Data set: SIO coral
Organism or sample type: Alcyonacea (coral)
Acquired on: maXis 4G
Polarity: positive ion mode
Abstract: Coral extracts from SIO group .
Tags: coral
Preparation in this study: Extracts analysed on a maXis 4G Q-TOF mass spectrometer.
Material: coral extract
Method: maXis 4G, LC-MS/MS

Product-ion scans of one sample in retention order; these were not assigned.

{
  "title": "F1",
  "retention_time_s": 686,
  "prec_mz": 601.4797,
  "peak_list": [[200.119, 7], [235.097, 6], [243.202, 7], [275.193, 11], [280.228, 7], [297.244, 5], [319.229, 22], [320.224, 17], [347.257, 33], [348.258, 5], [599.463, 8], [601.482, 100]]
}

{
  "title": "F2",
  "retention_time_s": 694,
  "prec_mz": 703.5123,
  "peak_list": [[131.035, 9], [151.131, 8], [164.078, 10], [165.094, 6], [181.046, 13], [223.059, 10], [254.070, 6], [461.266, 5], [479.260, 20], [480.223, 6], [480.265, 9], [481.247, 7], [591.386, 21], [592.388, 9], [593.398, 7], [626.542, 8], [699.575, 6], [701.526, 19], [703.511, 100]]
}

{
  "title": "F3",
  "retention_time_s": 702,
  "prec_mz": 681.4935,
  "peak_list": [[157.121, 4], [175.129, 6], [203.128, 9], [296.201, 6], [383.155, 6], [439.110, 3], [439.196, 13], [440.204, 4], [495.186, 4], [495.266, 82], [496.271, 31], [497.274, 6], [551.233, 7], [551.329, 73], [552.327, 23], [553.332, 7], [569.365, 5], [600.503, 5], [607.307, 5], [607.390, 49], [608.394, 21], [609.396, 11], [663.295, 3], [663.455, 100], [663.853, 5], [664.458, 48], [665.454, 19], [666.468, 7], [678.499, 3]]
}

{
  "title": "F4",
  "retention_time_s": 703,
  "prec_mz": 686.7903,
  "peak_list": [[291.166, 54], [320.208, 67], [345.228, 67], [389.258, 49], [553.342, 54], [619.354, 70], [649.409, 63], [667.459, 56], [679.481, 65], [683.152, 70], [684.256, 61], [684.464, 100], [684.525, 75], [684.794, 98], [685.132, 81], [685.214, 82], [686.792, 84]]
}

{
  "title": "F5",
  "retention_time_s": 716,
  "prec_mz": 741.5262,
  "peak_list": [[125.093, 6], [495.266, 4], [570.460, 6], [655.485, 25], [656.494, 14], [664.479, 5], [741.524, 100]]
}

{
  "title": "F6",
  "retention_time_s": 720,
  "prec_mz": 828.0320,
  "peak_list": [[111.106, 6], [124.143, 7], [125.158, 5], [155.183, 12], [233.296, 5], [261.308, 4], [291.332, 45], [292.335, 17], [293.351, 11], [294.359, 4], [325.395, 4], [520.697, 9], [521.707, 7], [535.687, 10], [536.683, 7], [557.566, 5], [557.682, 26], [558.687, 17], [559.702, 19], [560.703, 10], [597.697, 8], [598.702, 5], [599.714, 22], [600.717, 4], [773.045, 4], [789.007, 5], [825.807, 4], [825.953, 8], [826.015, 58], [828.035, 100]]
}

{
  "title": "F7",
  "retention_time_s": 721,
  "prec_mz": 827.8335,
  "peak_list": [[122.134, 4], [125.126, 5], [141.154, 6], [155.148, 4], [157.126, 6], [223.259, 11], [235.265, 7], [285.315, 4], [291.263, 50], [292.271, 24], [293.283, 7], [331.308, 4], [526.476, 5], [529.550, 5], [535.568, 5], [536.570, 8], [557.550, 41], [558.553, 20], [559.564, 21], [560.575, 6], [561.565, 7], [597.552, 18], [598.560, 13], [599.569, 18], [600.575, 5], [601.584, 9], [825.669, 7], [825.821, 83], [826.149, 5], [827.836, 100]]
}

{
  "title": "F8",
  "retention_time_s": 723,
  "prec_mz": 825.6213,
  "peak_list": [[125.096, 15], [135.085, 7], [155.106, 6], [205.197, 7], [206.219, 8], [211.206, 6], [223.203, 5], [224.208, 7], [233.186, 12], [251.198, 9], [261.181, 10], [291.192, 40], [292.197, 11], [325.247, 5], [331.229, 6], [409.769, 7], [506.316, 7], [515.340, 7], [535.442, 8], [536.427, 5], [557.325, 15], [557.357, 8], [557.415, 65], [558.418, 28], [559.430, 9], [568.351, 7], [597.406, 21], [598.418, 10], [598.468, 6], [599.426, 10], [679.459, 7], [736.581, 7], [822.443, 5], [822.658, 7], [825.617, 100]]
}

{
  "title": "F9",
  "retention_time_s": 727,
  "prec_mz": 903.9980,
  "peak_list": [[459.437, 5], [460.446, 5], [485.473, 4], [492.484, 7], [501.456, 6], [505.471, 6], [515.494, 8], [519.487, 5], [520.493, 11], [521.501, 4], [531.493, 7], [533.515, 5], [559.503, 7], [560.498, 5], [591.541, 11], [592.543, 7], [593.550, 5], [606.564, 5], [611.576, 4], [635.596, 4], [807.918, 5], [809.921, 4], [810.936, 6], [825.930, 19], [826.929, 16], [827.941, 8], [828.944, 5], [836.919, 4], [853.935, 18], [854.935, 13], [867.959, 6], [885.975, 38], [886.986, 24], [887.980, 7], [902.055, 5], [903.998, 100]]
}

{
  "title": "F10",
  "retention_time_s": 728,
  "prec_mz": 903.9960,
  "peak_list": [[459.438, 9], [460.447, 17], [461.454, 12], [492.486, 15], [503.476, 7], [505.468, 8], [515.487, 9], [516.493, 7], [519.485, 20], [520.493, 37], [521.495, 23], [522.497, 5], [532.494, 5], [533.511, 10], [548.532, 10], [549.538, 7], [559.497, 6], [575.547, 6], [591.534, 12], [593.517, 6], [593.562, 12], [594.561, 7], [606.572, 20], [607.572, 10], [636.585, 5], [703.683, 9], [825.925, 17], [826.937, 8], [853.938, 6], [885.975, 24], [886.978, 20], [887.990, 6], [888.979, 6], [900.122, 6], [902.117, 7], [903.997, 100]]
}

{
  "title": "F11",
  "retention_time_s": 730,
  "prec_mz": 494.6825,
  "peak_list": [[203.171, 6], [427.343, 6], [494.681, 100]]
}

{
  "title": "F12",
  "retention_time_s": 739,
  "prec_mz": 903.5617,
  "peak_list": [[220.813, 6], [338.182, 5], [459.217, 8], [473.221, 9], [476.255, 8], [504.255, 11], [515.243, 12], [531.241, 22], [532.247, 25], [559.177, 8], [559.235, 32], [560.235, 21], [561.236, 6], [575.267, 11], [591.258, 100], [592.264, 35], [593.265, 13], [606.285, 6], [609.261, 7], [661.298, 7], [662.305, 6], [663.333, 7], [787.565, 6], [823.518, 15], [824.523, 11], [825.524, 11], [851.508, 26], [852.509, 8], [853.513, 6], [883.535, 30], [884.545, 17], [885.549, 19], [886.560, 11], [901.547, 98], [901.690, 6], [903.561, 96]]
}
